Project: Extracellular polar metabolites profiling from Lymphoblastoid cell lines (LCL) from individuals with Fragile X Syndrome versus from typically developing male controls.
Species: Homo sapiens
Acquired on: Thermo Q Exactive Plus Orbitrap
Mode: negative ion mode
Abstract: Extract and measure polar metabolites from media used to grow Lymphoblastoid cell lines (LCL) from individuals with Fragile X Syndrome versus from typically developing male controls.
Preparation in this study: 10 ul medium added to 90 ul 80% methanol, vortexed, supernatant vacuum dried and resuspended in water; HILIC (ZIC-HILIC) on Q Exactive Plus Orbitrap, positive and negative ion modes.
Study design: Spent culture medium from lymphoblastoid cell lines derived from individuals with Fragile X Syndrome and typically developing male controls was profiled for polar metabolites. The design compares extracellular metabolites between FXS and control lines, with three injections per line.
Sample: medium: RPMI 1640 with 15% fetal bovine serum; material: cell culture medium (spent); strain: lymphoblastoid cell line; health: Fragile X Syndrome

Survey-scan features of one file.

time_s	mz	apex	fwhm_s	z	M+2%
589	121.051	8.0e5	20	-	-
589	134.035	7.8e5	16	-	-
589	92.024	6.6e5	16	-	-
589	105.045	6.2e5	22	-	-
589	82.028	5.4e5	22	-	-
589	325.184	5.1e5	30	1	8
589	175.062	4.9e5	16	-	-
590	196.894	1.4e7	19	-	-
590	178.883	4.1e6	17	-	-
590	197.894	1.5e6	20	1	-
590	194.900	6.9e5	19	-	-
590	87.007	6.3e5	7	-	-
593	83.024	8.6e5	16	-	-
593	91.029	8.5e5	22	-	-
593	148.051	8.3e5	20	-	-
593	122.035	7.8e5	16	-	-
593	171.067	7.3e5	20	-	-
593	120.056	6.3e5	20	-	-
593	163.062	6.3e5	16	-	-
593	136.050	6.2e5	16	-	-
593	159.067	5.4e5	20	-	-
593	186.078	4.7e5	17	-	-
594	157.051	7.9e5	17	-	-
594	118.040	7.7e5	17	-	-
594	130.040	6.9e5	16	-	-
594	133.051	6.5e5	20	-	-
596	296.820	6.2e5	28	-	-
599	89.023	5.4e6	9	-	-
603	78.958	4.0e6	13	-	-
604	89.023	5.3e6	4	-	-
616	83.024	6.2e5	13	-	-
622	89.023	4.6e6	7	-	-
623	199.969	1.6e6	17	1	11
629	83.024	6.6e5	10	-	-
632	89.023	4.3e6	13	-	-
635	194.905	2.3e6	38	-	-
644	96.959	8.8e6	4	-	-
645	131.035	8.7e5	16	-	-
645	130.040	5.2e5	17	-	-
647	118.040	5.5e5	15	-	-
647	171.067	5.3e5	15	-	-
650	196.885	2.5e6	20	-	-
650	216.909	1.4e6	22	-	-
650	145.051	1.4e6	16	-	-
650	83.024	1.1e6	12	-	-
650	122.035	7.8e5	10	-	-
650	136.050	6.9e5	12	-	-
650	157.051	6.8e5	16	-	-
650	163.062	6.4e5	16	-	-
650	80.964	5.0e5	16	-	-
650	98.023	4.6e5	7	-	-
650	159.067	4.6e5	15	-	-
651	106.040	6.5e6	16	-	-
651	148.051	8.5e5	16	-	-
651	93.033	6.4e5	230	-	-
651	179.882	5.6e5	17	-	-
651	138.970	5.0e5	12	-	-
652	96.959	5.4e7	6	-	-
652	89.023	4.6e6	12	-	-
652	98.963	5.5e5	9	-	-
652	260.839	5.4e5	15	1	-
654	194.927	1.3e7	15	-	-
654	259.839	4.5e6	15	-	-
654	196.922	1.1e6	15	-	-
654	216.981	1.0e6	20	-	-
654	129.018	6.2e5	6	-	-
655	96.959	5.9e7	9	1	4
657	97.958	5.5e5	15	-	-
660	85.028	7.9e5	10	1	-
660	83.024	7.1e5	10	-	-
661	173.008	2.8e6	13	1	2
663	134.894	3.0e6	10	-	-
663	130.086	1.0e6	51	-	-
663	136.890	9.4e5	10	-	-
664	111.008	1.7e6	15	1	-
666	191.019	1.1e7	16	1	1
666	107.035	5.8e5	6	-	-
668	96.968	1.5e6	19	-	-
668	78.958	8.7e5	15	-	-
677	94.979	2.3e6	29	-	-
677	83.024	5.7e5	13	-	-
679	109.039	8.3e5	7	-	-
686	94.979	2.9e6	9	-	-
687	96.968	1.2e6	32	-	-
687	109.039	7.2e5	15	-	-
689	89.023	3.8e6	10	-	-
690	76.969	7.5e5	41	-	-
690	78.958	6.9e5	20	-	-
693	131.081	1.7e7	17	1	-
693	132.085	1.0e6	17	1	-
693	80.964	4.5e5	6	-	-
698	89.023	4.5e6	7	-	-
709	83.024	6.2e5	13	-	-
709	131.035	5.0e5	15	1	-
711	109.039	8.1e5	15	-	-
712	94.979	3.3e6	16	-	-
722	96.968	8.8e5	7	-	-
722	134.894	4.5e5	38	-	-
725	94.979	3.2e6	6	-	-
727	109.039	6.4e5	4	-	-
